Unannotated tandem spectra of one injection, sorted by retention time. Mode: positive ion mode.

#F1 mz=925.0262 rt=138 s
m/z 321.9306|5, 433.9469|2, 565.9631|5, 677.9730|11, 678.9772|3, 789.9917|12, 790.9973|5, 922.0090|100, 922.6092|2, 923.0134|45

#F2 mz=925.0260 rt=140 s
m/z 321.9270|4, 433.9432|4, 453.9533|5, 565.9609|4, 566.9573|3, 677.9767|12, 789.9930|17, 790.9866|6, 922.0078|100, 923.0110|40

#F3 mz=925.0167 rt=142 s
m/z 453.9426|5, 545.9603|5, 565.9624|8, 657.9664|5, 677.9768|12, 678.9700|4, 789.9837|14, 790.9944|5, 922.0090|100, 923.0155|42

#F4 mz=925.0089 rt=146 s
m/z 433.9372|3, 454.9304|4, 565.9623|7, 677.9769|12, 678.9778|4, 789.9928|8, 790.9741|3, 922.0079|100, 923.0148|36, 923.1293|3

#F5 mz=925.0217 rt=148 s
m/z 319.9325|3, 321.9300|3, 545.9564|3, 565.9604|10, 677.9711|14, 678.9794|3, 789.9883|16, 790.9874|4, 922.0101|100, 923.0156|36

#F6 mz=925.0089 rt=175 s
m/z 247.9259|3, 321.9233|3, 453.9527|5, 565.9679|5, 677.9748|10, 678.9790|4, 789.9901|15, 790.9818|5, 922.0091|100, 923.0126|44

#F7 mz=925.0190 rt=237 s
m/z 321.9258|4, 453.9475|4, 565.9594|6, 657.9750|3, 677.9756|12, 678.9736|3, 789.9928|15, 790.9818|4, 922.0083|100, 923.0095|39

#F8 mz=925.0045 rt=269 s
m/z 523.9464|3, 545.9575|4, 655.9719|4, 675.9815|3, 677.9751|7, 678.9725|4, 789.9915|12, 790.9902|5, 922.0104|100, 923.0160|31

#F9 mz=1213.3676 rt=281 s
m/z 175.0341|20, 180.8992|11, 301.0719|100, 302.0703|15, 303.0806|12, 683.2070|19, 831.2400|13, 833.2474|10, 997.9474|10, 1213.3704|11

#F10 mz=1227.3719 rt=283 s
m/z 170.1628|7, 196.1728|7, 287.9926|7, 301.0698|100, 302.0727|27, 671.0057|8, 683.1844|18, 845.2302|18, 846.2676|12, 855.5912|7

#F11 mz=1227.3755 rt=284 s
m/z 301.0695|100, 302.0758|18, 304.0829|9, 455.4291|7, 683.1936|10, 845.2540|8, 846.2374|11, 846.3310|7, 848.2776|7, 874.1166|8

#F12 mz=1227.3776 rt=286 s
m/z 218.1927|9, 241.1394|10, 301.0709|100, 301.1503|9, 302.0735|21, 303.0758|14, 531.2230|9, 683.1987|26, 890.7836|12, 1201.7137|12

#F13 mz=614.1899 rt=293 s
m/z 129.0981|7, 130.0383|7, 190.0586|12, 191.0394|14, 221.0814|100, 222.0796|13, 229.9751|7, 301.0711|79, 302.0712|23, 407.1371|7

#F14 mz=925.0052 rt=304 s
m/z 339.9352|3, 453.9461|4, 563.9716|3, 565.9639|7, 677.9735|8, 678.9783|3, 789.9881|20, 790.9904|6, 922.0091|100, 923.0101|36

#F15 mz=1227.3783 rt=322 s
m/z 122.1434|8, 201.0546|8, 222.0998|7, 301.0706|100, 302.0769|41, 303.0972|11, 321.9200|7, 658.7205|7, 807.5012|7, 845.2410|14

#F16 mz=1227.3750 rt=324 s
m/z 114.1486|8, 127.9744|7, 213.2467|8, 301.0695|100, 302.0714|28, 303.0788|13, 309.1189|8, 588.5951|8, 683.1927|13, 683.2599|8

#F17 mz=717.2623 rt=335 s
m/z 182.0840|28, 191.0697|74, 263.0802|92, 264.0815|21, 295.1064|46, 296.1119|18, 305.1261|29, 333.1248|37, 365.1490|100, 717.2637|35

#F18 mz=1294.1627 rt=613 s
m/z 226.9519|8, 281.1257|10, 282.1390|8, 303.1069|9, 320.1011|9, 321.1096|8, 341.8785|10, 373.1505|100, 978.7202|11, 1098.3370|8

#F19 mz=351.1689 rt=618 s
m/z 111.0483|10, 154.0608|10, 180.0801|11, 204.0755|9, 221.1066|100, 222.1105|16, 249.1043|19, 279.1146|31, 281.1277|100, 282.1269|17

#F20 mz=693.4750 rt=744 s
m/z 184.8882|7, 207.1122|7, 226.9567|7, 288.9185|6, 292.0907|7, 376.2142|8, 423.8266|6, 573.2396|6, 691.4623|7, 693.4739|100

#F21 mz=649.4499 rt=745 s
m/z 226.9534|4, 325.2672|3, 365.1364|4, 471.2284|5, 539.2949|4, 559.9508|4, 614.8696|4, 628.2322|4, 642.7321|4, 649.4496|100

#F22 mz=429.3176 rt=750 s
m/z 150.0384|7, 151.0764|8, 158.9624|11, 168.0586|7, 231.8018|7, 311.0779|9, 311.2841|13, 313.2898|8, 427.4112|7, 429.3161|100

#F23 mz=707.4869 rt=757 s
m/z 158.9585|7, 200.9602|9, 226.9523|6, 382.8096|7, 429.1742|6, 452.8163|6, 568.4938|8, 669.0430|7, 701.5634|7, 707.4885|100

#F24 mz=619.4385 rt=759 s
m/z 252.8751|4, 364.0041|4, 405.2260|5, 420.8286|3, 465.2465|4, 467.1244|4, 555.3450|5, 589.8173|3, 609.9986|4, 619.4390|100

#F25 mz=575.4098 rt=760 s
m/z 173.1329|11, 174.9526|10, 199.0631|13, 245.0650|11, 302.1702|10, 311.1658|12, 371.1585|10, 443.0774|12, 540.3470|14, 575.4109|100

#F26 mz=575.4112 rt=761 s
m/z 226.9574|2, 262.8985|2, 401.3238|2, 418.3140|2, 419.2386|2, 435.9805|2, 522.3346|2, 568.5424|2, 573.0931|2, 575.4109|100

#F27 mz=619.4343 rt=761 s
m/z 158.9675|10, 312.2416|8, 331.2232|11, 336.9254|9, 418.4117|8, 445.2567|8, 446.2533|11, 573.2933|8, 617.3741|18, 619.4399|100

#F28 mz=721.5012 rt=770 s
m/z 132.0798|8, 144.0533|7, 147.1175|8, 158.9719|10, 174.9341|7, 226.9564|15, 242.9558|7, 323.2458|8, 498.1565|7, 721.5034|100

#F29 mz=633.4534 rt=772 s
m/z 158.9160|6, 158.9616|19, 226.9510|21, 337.0237|16, 362.9344|9, 393.0995|5, 421.2129|7, 563.2769|5, 581.2412|8, 633.4523|100

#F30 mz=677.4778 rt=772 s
m/z 135.0056|9, 164.9180|8, 200.9533|13, 337.0224|9, 339.1556|13, 521.3748|8, 525.1747|11, 575.3962|10, 581.2428|10, 677.4786|100

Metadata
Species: Psychotria deflexa
Instrument: impact
Preparation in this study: Plant extracts analysed at 10x, 20x or 100x dilution by LC-MS/MS on a Bruker impact QTOF.
Material: plant extract
Dose: 100x dilution
Project: Psychotria Plant Extracts
Keywords: Psychotria, Plant
